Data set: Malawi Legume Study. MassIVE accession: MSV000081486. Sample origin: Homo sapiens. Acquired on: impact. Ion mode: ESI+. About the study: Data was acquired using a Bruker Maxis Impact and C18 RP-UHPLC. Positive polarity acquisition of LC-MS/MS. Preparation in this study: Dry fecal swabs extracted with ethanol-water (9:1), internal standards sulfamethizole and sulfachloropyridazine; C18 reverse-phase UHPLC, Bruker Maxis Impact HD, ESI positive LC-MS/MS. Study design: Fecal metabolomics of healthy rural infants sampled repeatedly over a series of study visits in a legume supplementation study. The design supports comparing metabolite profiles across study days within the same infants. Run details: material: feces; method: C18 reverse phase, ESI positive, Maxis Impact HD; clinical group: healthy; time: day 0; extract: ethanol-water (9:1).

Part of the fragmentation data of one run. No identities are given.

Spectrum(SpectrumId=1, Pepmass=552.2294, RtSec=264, productMz=[80.0544,89.0586,102.0666,124.0813,133.0864,146.0941,177.1133,221.1384,395.2287,396.2303,413.2379,414.2378,431.2487,432.2515,493.1935,494.1932,511.2035,512.2075,529.2159,530.2183,531.2144,552.2289], rel_int=[4,9,4,8,11,6,5,5,21,5,32,9,15,5,16,5,29,8,100,28,11,4])

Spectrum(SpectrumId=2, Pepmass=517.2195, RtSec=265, productMz=[80.0527,89.0589,102.0712,124.0784,134.0907,142.9367,144.0714,160.9534,193.1282,204.0348,214.1152,232.1231,262.1298,357.2757,418.2318,463.3040,483.3009,485.2590,498.2290,511.2751,515.2857,517.2210], rel_int=[8,7,7,18,8,100,6,6,6,6,11,5,5,10,6,6,6,7,6,7,5,79])

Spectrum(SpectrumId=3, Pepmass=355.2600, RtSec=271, productMz=[107.0854,123.1150,131.0863,133.1010,135.1183,145.0999,147.1164,149.1328,159.1178,161.1327,169.0998,199.1518,213.1629,215.1799,225.1662,239.1768,247.1697,248.1773,254.2010,259.1672,273.1886,355.2635], rel_int=[9,4,9,7,7,9,9,4,9,7,4,4,6,5,6,6,5,4,5,7,6,100])

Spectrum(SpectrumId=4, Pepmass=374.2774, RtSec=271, productMz=[119.0852,133.1019,145.1020,147.1172,159.1170,171.1165,173.1317,185.1328,199.1488,213.1644,227.1433,227.1802,239.1799,245.1537,247.1700,254.2033,273.1853,337.2534,355.2638,356.2672,357.2701,374.2775], rel_int=[4,3,5,3,6,3,3,5,4,7,3,4,10,7,3,5,4,6,100,30,3,9])

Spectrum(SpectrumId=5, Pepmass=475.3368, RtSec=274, productMz=[133.1042,135.1196,247.1658,251.1220,261.1049,275.1232,284.1402,298.2665,310.1487,355.2596,357.2796,358.2719,359.2915,364.1885,391.2514,411.1589,431.2700,447.2510,465.2509,472.3324,472.8470,475.3377], rel_int=[7,8,6,8,7,7,7,10,6,7,28,7,10,7,9,7,11,7,7,8,8,100])

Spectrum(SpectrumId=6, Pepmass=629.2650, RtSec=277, productMz=[133.0843,188.1072,299.1025,301.1483,320.1133,327.1017,345.1095,347.1299,348.1231,349.1425,363.1175,365.1311,399.1264,401.1553,402.1464,415.1255,504.1986,504.5875,506.1641,601.0152,627.2460,629.2660], rel_int=[16,9,10,14,9,13,25,31,11,9,12,18,15,14,9,9,9,9,10,9,17,100])

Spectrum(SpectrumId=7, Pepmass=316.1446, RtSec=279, productMz=[121.0872,122.0578,124.0753,134.0917,138.0907,149.0604,150.0614,166.0860,180.1014,181.1019,196.0665,198.0661,222.0430,240.0179,240.0546,241.0551,242.0725,258.0618,259.0648,301.1506,303.1685,304.1746], rel_int=[5,3,27,5,4,6,5,7,100,18,5,4,28,4,30,6,4,19,4,4,35,11])

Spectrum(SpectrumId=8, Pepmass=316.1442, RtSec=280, productMz=[105.0398,124.0762,138.0915,149.0592,160.0423,166.0917,168.0341,178.0570,180.1032,181.1059,196.0643,204.0373,210.0395,222.0432,240.0545,242.0457,242.0776,255.1729,258.0641,264.1653,303.1700,304.1735], rel_int=[3,16,5,3,6,6,4,6,100,8,8,3,4,16,40,3,3,5,13,5,47,3])

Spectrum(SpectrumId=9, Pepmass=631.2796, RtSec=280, productMz=[124.0804,180.1012,204.0340,218.0472,222.0486,229.9444,234.9396,240.0518,258.0658,303.1754,329.1189,330.1219,347.1273,359.1253,365.1374,366.1371,377.1440,401.1360,506.1939,508.2157,629.2690,631.2814], rel_int=[7,9,8,6,7,5,6,7,6,21,7,8,26,6,39,9,11,7,11,9,13,100])

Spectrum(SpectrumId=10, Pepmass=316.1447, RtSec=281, productMz=[85.0276,124.0764,125.0867,130.9341,134.0998,138.0917,162.0902,167.0912,180.1031,181.1067,182.1065,185.9707,200.0632,204.0319,222.0408,222.1208,240.0534,258.0699,303.1137,303.1711,304.1567,304.1883], rel_int=[4,17,3,6,5,6,6,4,100,6,4,4,7,8,29,4,29,9,4,20,6,5])

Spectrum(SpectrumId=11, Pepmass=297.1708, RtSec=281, productMz=[110.0603,120.0763,121.0815,124.0671,125.0826,126.0911,131.0735,136.0740,154.0752,164.0678,166.0867,167.0846,168.0925,172.0848,179.0934,180.1022,203.0255,210.1121,225.1389,235.1363,271.1437,291.1730], rel_int=[8,11,14,8,42,56,36,12,71,19,100,12,9,12,18,66,8,9,12,14,11,16])

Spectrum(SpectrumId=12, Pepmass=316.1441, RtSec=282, productMz=[97.9347,105.0332,120.0781,121.0863,124.0760,149.0580,151.0598,162.0948,167.0905,180.1010,222.0490,230.1296,237.1481,240.0566,246.1593,247.0348,258.0847,271.2103,301.1512,303.1715,304.1831,316.1469], rel_int=[10,10,6,8,24,22,8,6,9,100,28,6,8,22,9,10,6,6,8,28,6,36])

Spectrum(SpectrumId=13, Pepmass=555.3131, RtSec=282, productMz=[80.0363,93.0668,131.0480,134.1044,164.9196,177.1140,210.1128,275.0023,290.1493,293.2292,310.2367,333.2068,358.2806,483.4950,509.3044,517.3546,529.7609,534.2324,552.2870,553.2322,553.2960,555.3066], rel_int=[9,11,10,7,11,12,8,7,9,8,8,24,7,8,8,7,11,7,7,11,22,100])

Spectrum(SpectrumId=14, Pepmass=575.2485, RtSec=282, productMz=[141.0174,147.1156,154.9342,172.9392,195.9605,198.0062,213.9718,236.9864,269.1172,357.2865,395.2266,396.2295,412.2791,413.2370,414.2335,431.2483,493.1955,494.1902,511.2054,512.2109,513.2115,529.2080], rel_int=[20,13,32,25,12,12,16,14,13,16,33,20,11,81,20,21,31,16,100,21,18,20])

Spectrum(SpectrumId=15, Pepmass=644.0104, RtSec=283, productMz=[117.0880,124.0792,133.0885,146.1014,161.1326,177.1110,180.0978,181.1046,199.1248,207.9599,261.0589,282.1349,291.0008,329.1200,357.2761,388.1796,429.0445,474.9120,490.3220,506.2326,520.2768,644.0151], rel_int=[8,18,10,13,8,10,8,8,10,9,12,9,11,12,16,8,9,9,9,10,9,100])

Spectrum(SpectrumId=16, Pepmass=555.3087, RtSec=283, productMz=[98.1023,105.0713,120.0919,142.9399,147.0836,149.1315,162.1149,164.0374,177.1161,255.1203,273.9511,321.1872,333.2053,443.0854,498.7799,515.1049,529.2072,538.3513,551.6451,553.2344,553.2841,555.3091], rel_int=[6,8,7,8,7,6,6,7,9,6,9,6,6,6,6,6,6,6,7,6,15,100])

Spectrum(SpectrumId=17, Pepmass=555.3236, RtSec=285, productMz=[85.0275,131.0833,134.1033,144.1035,164.0426,177.1005,183.0599,200.1737,200.8988,203.1790,274.1111,290.1913,307.9473,313.6631,400.9845,437.2565,441.2251,493.1923,513.2747,524.7232,533.7624,553.3140], rel_int=[56,34,33,50,43,33,40,37,45,74,100,37,35,60,51,36,38,36,33,32,36,80])

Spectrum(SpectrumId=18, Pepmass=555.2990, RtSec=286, productMz=[79.0776,85.0265,122.0150,133.0723,135.1189,144.1044,148.0870,164.9165,191.1796,230.2010,254.1466,259.1940,274.1113,281.2212,337.0905,361.1380,487.4152,488.0879,516.3032,521.1046,546.3284,553.2980], rel_int=[32,82,46,41,48,57,29,49,36,41,35,33,45,33,80,31,38,32,33,32,34,100])

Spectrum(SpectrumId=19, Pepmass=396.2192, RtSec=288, productMz=[93.0660,129.0686,131.9983,135.1054,147.1181,160.0319,169.0181,169.0957,177.0151,199.1436,222.1129,223.1697,299.1503,308.1934,309.1689,317.1677,319.0976,337.1970,354.0282,359.0702,383.0125,396.2180], rel_int=[11,10,8,14,9,8,8,8,12,8,8,7,15,8,8,8,8,12,8,10,10,100])

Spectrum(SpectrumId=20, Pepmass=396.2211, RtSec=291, productMz=[131.0470,131.0886,186.1391,187.1536,188.1224,201.1621,202.0911,208.9270,217.1999,233.0735,248.0259,262.1617,263.8578,266.1570,270.9067,301.1494,319.1946,334.2076,338.2114,348.9506,350.2256,396.2195], rel_int=[9,9,8,10,8,9,10,8,11,11,12,9,10,10,13,8,8,8,14,11,9,100])

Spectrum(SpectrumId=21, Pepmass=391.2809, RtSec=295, productMz=[81.0689,85.0264,95.0793,135.1185,145.0994,171.1198,197.0691,237.0254,241.1983,263.2090,266.1073,273.1857,287.1237,337.2533,354.6683,355.1230,355.2243,355.2639,356.2641,361.1120,373.2750,374.2762], rel_int=[11,35,11,11,14,12,11,11,11,17,12,11,13,20,11,15,14,100,31,12,37,29])

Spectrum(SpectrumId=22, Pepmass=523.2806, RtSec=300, productMz=[171.1157,186.0184,207.0391,214.0730,225.0428,256.0493,319.1063,341.2965,351.0759,373.1549,373.2795,380.1923,384.1283,421.2692,444.4438,464.1735,464.2123,465.2166,466.9945,506.2773,521.2812,523.2827], rel_int=[10,6,5,5,5,7,7,8,6,5,5,9,6,6,6,10,49,22,6,8,8,100])

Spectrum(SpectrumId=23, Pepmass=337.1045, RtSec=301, productMz=[155.0152,162.0732,180.1022,199.0859,206.9328,224.9891,237.0543,248.0503,268.1287,284.9726,302.2167,307.6697,317.2085,318.1982,321.1816,326.9803,329.1750,329.2010,335.1887,335.2281,335.2946,337.1071], rel_int=[7,8,20,7,8,7,10,9,7,10,9,9,7,8,8,8,8,10,10,10,8,100])

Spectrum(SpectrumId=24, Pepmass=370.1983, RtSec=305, productMz=[111.0208,119.0741,121.0686,132.0078,140.0692,215.1769,224.9183,241.1295,247.9281,254.9244,257.1158,310.1839,324.1985,325.7123,337.3382,338.9985,348.0098,352.8611,359.2197,362.2600,368.2633,370.2034], rel_int=[10,9,12,12,13,10,9,10,9,30,9,17,14,11,12,12,17,10,10,13,10,100])

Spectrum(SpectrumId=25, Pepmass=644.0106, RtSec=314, productMz=[133.0859,171.0616,258.9945,265.9015,305.0430,309.1664,323.9662,346.0353,451.2911,454.0941,455.0838,466.2391,468.2017,560.7811,577.2309,587.1045,596.0085,601.9741,606.1286,608.9036,641.0100,644.0103], rel_int=[10,11,11,9,11,11,8,14,14,49,9,9,10,9,9,9,10,19,9,11,17,100])

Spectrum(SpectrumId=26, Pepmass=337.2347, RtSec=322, productMz=[76.0369,81.0683,84.0818,85.0178,86.0932,195.0306,224.1275,226.0689,226.9213,230.9308,238.1718,246.9315,247.1311,263.0740,276.0411,299.8867,307.0294,310.9189,320.6774,329.7111,330.6875,337.2363], rel_int=[7,8,7,9,7,9,7,6,9,10,11,7,10,10,7,8,8,7,8,14,10,100])

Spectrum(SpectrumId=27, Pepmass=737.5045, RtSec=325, productMz=[114.0562,179.9770,184.0716,272.1203,281.0707,344.9940,386.9868,389.0482,428.2065,430.4500,543.7204,582.8663,591.7223,602.8592,621.0189,623.0446,652.9968,671.0424,692.9967,734.0735,735.0598,737.4980], rel_int=[4,4,6,6,4,5,4,4,4,4,4,5,4,5,4,4,4,5,4,5,4,100])

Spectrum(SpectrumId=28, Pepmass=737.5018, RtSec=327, productMz=[184.0748,221.1364,227.1480,236.1145,301.0889,319.1014,320.0736,348.0116,355.1981,379.2436,421.1729,438.1812,455.7146,458.4450,479.7333,527.6368,571.4025,574.3478,584.1696,622.0344,718.2026,737.4957], rel_int=[15,11,8,10,8,8,9,8,8,8,8,10,8,8,9,9,9,9,9,8,10,100])

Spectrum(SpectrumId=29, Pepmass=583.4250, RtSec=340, productMz=[78.9300,162.0529,167.0426,273.1453,275.1465,291.1653,292.7458,293.1765,297.6849,309.0729,311.1896,312.1920,313.2026,329.2008,330.2126,347.2083,348.2102,393.0622,428.2398,512.2581,546.3635,583.4235], rel_int=[4,4,3,3,3,3,3,20,3,3,65,19,4,65,11,59,4,3,3,3,4,100])

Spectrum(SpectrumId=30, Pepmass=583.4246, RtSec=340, productMz=[164.9178,243.1529,254.1507,270.0861,277.0075,293.1767,295.1962,297.1254,311.1888,312.1902,329.2002,347.2053,348.2254,352.1996,355.2354,383.0667,420.7186,463.2364,511.1783,546.3629,575.2607,583.4212], rel_int=[18,12,10,12,11,29,10,11,22,13,78,24,11,10,10,10,13,20,9,17,10,100])
